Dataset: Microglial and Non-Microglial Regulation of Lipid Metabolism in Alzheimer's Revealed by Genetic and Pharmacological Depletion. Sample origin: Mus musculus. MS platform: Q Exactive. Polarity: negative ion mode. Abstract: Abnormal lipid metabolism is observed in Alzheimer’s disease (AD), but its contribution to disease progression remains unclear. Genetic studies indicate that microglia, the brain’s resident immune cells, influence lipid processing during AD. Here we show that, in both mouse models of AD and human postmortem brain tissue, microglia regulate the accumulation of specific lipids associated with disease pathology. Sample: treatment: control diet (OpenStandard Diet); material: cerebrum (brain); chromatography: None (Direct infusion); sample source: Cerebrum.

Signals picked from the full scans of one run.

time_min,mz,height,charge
2.13,802.514,1.5e4,-
2.13,733.485,1.5e4,-
2.13,795.900,1.3e4,-
2.13,744.951,2.0e4,-
2.13,744.551,1.7e4,-
2.13,714.369,1.3e4,-
2.14,890.950,1.2e4,-
2.15,686.951,1.8e4,-
2.15,863.654,1.7e4,-
2.15,780.528,1.5e4,-
2.15,940.946,1.3e4,-
2.16,825.433,1.6e4,-
2.18,918.945,1.9e4,-
2.18,655.440,1.8e4,-
2.18,735.476,1.7e4,-
2.18,552.972,1.6e4,-
2.18,806.494,1.3e4,-
2.19,653.961,1.6e4,-
2.21,585.237,1.8e4,-
2.21,844.890,1.8e4,-
2.21,797.545,1.7e4,-
2.21,958.422,1.5e4,-
2.21,736.948,1.4e4,-
2.21,853.948,1.3e4,-
2.21,701.439,1.2e4,-
2.22,809.514,2.2e4,-
2.22,727.443,2.1e4,-
2.22,728.008,1.9e4,-
2.22,620.417,1.8e4,-
2.22,592.450,1.7e4,-
2.22,583.222,1.7e4,-
2.22,559.273,1.6e4,-
2.22,712.368,1.4e4,-
2.22,784.984,1.3e4,-
2.22,597.237,1.2e4,-
2.23,792.435,1.7e4,-
2.26,726.499,2.0e4,2
2.26,776.557,1.7e4,-
2.27,825.433,1.9e4,-
2.27,683.936,1.8e4,-
2.27,658.379,1.6e4,-
2.27,769.500,1.5e4,-
2.27,727.544,1.3e4,-
2.27,765.307,1.3e4,-
2.28,615.375,1.5e4,-
2.28,802.515,1.5e4,-
2.28,940.945,1.4e4,-
2.28,621.353,1.3e4,-
2.29,556.964,2.0e4,-
2.29,724.483,1.8e4,2
2.29,974.827,1.7e4,-
2.29,718.440,1.7e4,-
2.29,723.494,1.7e4,-
2.29,893.929,1.6e4,-
2.29,792.543,1.5e4,-
2.30,674.948,2.2e4,-
2.30,993.923,1.9e4,-
2.30,927.933,1.6e4,-
2.30,592.452,1.4e4,-
2.30,606.944,9.7e3,-
2.31,777.901,1.4e4,-
2.31,553.212,1.2e4,-
2.31,901.541,1.1e4,-
2.31,778.572,1.1e4,-
2.34,877.893,1.8e4,-
2.34,599.253,1.6e4,-
2.34,751.545,1.5e4,-
2.34,821.539,1.5e4,-
2.34,635.447,1.4e4,-
2.34,573.375,1.4e4,-
2.34,961.936,1.2e4,-
2.34,571.221,1.2e4,-
2.35,917.925,2.1e4,-
2.35,595.271,1.5e4,-
2.36,733.933,1.7e4,-
2.36,725.437,1.6e4,-
2.36,666.342,1.4e4,-
2.36,601.406,1.4e4,-
2.36,736.948,1.1e4,-
2.37,642.447,2.1e4,-
2.37,651.946,1.8e4,-
2.37,718.440,1.6e4,-
2.37,730.951,1.4e4,-
2.38,896.979,1.5e4,-
2.38,784.934,1.3e4,-
2.39,636.954,1.5e4,-
2.39,801.432,1.4e4,-
2.39,752.846,1.4e4,-
2.39,820.948,1.1e4,-
2.40,606.944,1.2e4,-
2.41,590.969,1.4e4,-
2.43,966.916,1.8e4,-
2.43,581.965,1.4e4,-
2.44,792.436,2.2e4,-
2.44,686.951,1.7e4,-
2.44,655.439,1.4e4,-
2.44,850.521,1.4e4,-
2.44,901.541,1.1e4,-
2.45,875.429,1.7e4,-
2.45,653.961,1.7e4,-
2.45,702.469,1.6e4,-
2.45,576.456,1.5e4,-
2.45,625.318,1.4e4,-
2.45,567.533,1.3e4,-
2.45,651.442,1.3e4,-
2.46,652.949,1.6e4,-
2.46,704.958,1.4e4,-
2.46,842.527,1.1e4,-
2.46,822.943,1.1e4,-
2.47,918.945,1.9e4,-
2.47,804.935,1.8e4,-
2.47,552.973,1.7e4,-
2.47,984.936,1.6e4,-
2.47,920.941,1.5e4,-
2.47,565.517,1.4e4,-
2.47,614.425,1.3e4,-
2.47,618.446,2.1e4,-
2.47,843.933,1.5e4,-
2.47,796.985,1.5e4,-
2.47,738.943,1.2e4,-
2.47,842.948,1.2e4,-
2.48,886.920,2.0e4,-
2.48,733.933,1.7e4,-
2.48,727.443,1.6e4,-
2.48,557.242,1.5e4,-
2.48,890.949,1.5e4,-
2.48,784.546,1.4e4,-
2.48,727.001,1.4e4,-
2.48,728.008,1.3e4,-
2.49,961.884,2.2e4,-
2.49,761.993,2.0e4,-
2.49,738.502,1.9e4,-
2.49,748.523,1.8e4,-
2.49,971.940,1.7e4,-
2.49,928.889,1.5e4,-
2.49,910.550,1.5e4,-
2.49,844.560,1.4e4,-
2.49,927.888,1.4e4,-
2.49,571.222,1.2e4,-
2.50,942.805,2.1e4,-
2.50,792.542,2.1e4,-
2.50,555.227,2.0e4,-
2.50,585.451,2.0e4,-
2.50,693.943,1.8e4,-
2.50,666.342,1.8e4,-
2.50,552.271,1.8e4,-
2.50,736.985,1.8e4,-
2.50,775.436,1.8e4,-
2.50,716.520,1.8e4,-
2.50,702.513,1.6e4,-
2.50,748.985,1.6e4,2
2.50,765.524,1.6e4,-
2.50,733.485,1.6e4,-
2.50,823.578,1.5e4,-
2.50,836.617,1.5e4,-
2.50,691.526,1.5e4,-
2.50,603.250,1.5e4,-
2.50,825.544,1.5e4,-
2.50,888.556,1.4e4,-
2.50,817.532,1.3e4,-
2.50,601.513,1.3e4,-
2.50,595.411,1.2e4,-
2.50,581.380,1.2e4,-
2.50,580.279,1.2e4,-
2.51,793.936,2.1e4,-
2.51,672.952,2.0e4,-
2.51,880.941,1.8e4,-
2.51,686.855,1.6e4,-
2.51,635.448,1.6e4,-
2.51,607.323,1.1e4,-
2.53,625.318,2.0e4,-
2.53,566.951,1.7e4,-
2.54,860.589,1.7e4,-
2.54,743.940,1.7e4,-
2.54,606.944,1.2e4,-
2.54,701.439,1.0e4,-
2.56,984.936,1.4e4,-
2.56,790.955,1.2e4,-
2.56,573.289,1.1e4,-
2.56,650.970,1.1e4,-
2.56,870.925,9.8e3,-
2.56,982.841,9.4e3,-
2.57,587.253,1.5e4,-
2.57,820.947,1.4e4,-
2.57,702.468,1.3e4,-
2.57,752.846,1.2e4,-
2.57,814.557,1.2e4,-
2.58,940.946,1.7e4,-
2.58,960.425,1.4e4,-
2.58,859.521,1.2e4,-
2.58,842.948,1.2e4,-
2.58,986.933,1.0e4,-
2.59,783.929,2.0e4,-
2.59,693.943,1.4e4,-
2.59,875.427,1.4e4,-
2.59,636.954,1.4e4,-
2.59,738.943,1.3e4,-
2.59,597.237,1.1e4,-
2.59,942.941,1.1e4,-
2.60,749.492,1.9e4,-
